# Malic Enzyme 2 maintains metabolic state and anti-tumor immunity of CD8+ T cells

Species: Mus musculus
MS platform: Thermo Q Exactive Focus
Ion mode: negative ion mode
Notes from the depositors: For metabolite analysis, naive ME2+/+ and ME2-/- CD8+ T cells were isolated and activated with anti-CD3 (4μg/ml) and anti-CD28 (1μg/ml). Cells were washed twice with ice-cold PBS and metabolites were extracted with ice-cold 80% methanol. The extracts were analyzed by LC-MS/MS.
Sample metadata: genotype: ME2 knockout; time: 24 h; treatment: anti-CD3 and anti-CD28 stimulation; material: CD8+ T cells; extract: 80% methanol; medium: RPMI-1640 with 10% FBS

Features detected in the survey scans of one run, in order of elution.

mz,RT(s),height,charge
133.010,834,9.0e5,-
359.046,834,8.2e5,-
301.066,834,7.1e5,-
339.997,834,6.6e5,-
250.031,834,6.3e5,-
336.080,834,4.7e5,-
243.030,834,4.6e5,-
202.004,834,3.9e5,-
133.009,834,3.6e5,-
215.005,834,3.5e5,-
213.050,834,3.5e5,-
354.995,834,2.7e5,-
185.155,834,2.5e5,-
317.031,834,2.2e5,-
231.024,834,2.1e5,-
103.040,834,2.1e5,-
332.982,834,2.0e5,-
127.052,835,1.8e6,-
230.983,835,1.4e6,-
331.047,835,1.3e6,-
337.064,835,1.3e6,-
275.022,835,1.1e6,-
314.098,835,1.1e6,-
87.009,835,9.5e5,-
318.015,835,8.9e5,-
353.029,835,8.3e5,-
484.063,835,6.5e5,-
133.007,835,6.3e5,-
133.020,835,5.6e5,-
228.037,835,5.2e5,-
130.088,835,4.7e5,-
331.073,835,4.4e5,-
326.018,835,2.4e5,-
375.020,835,2.4e5,-
133.005,835,2.3e5,-
154.996,835,2.1e5,-
133.026,835,1.7e5,-
132.993,836,1.2e6,-
635.144,836,1.1e6,-
331.056,836,9.7e5,-
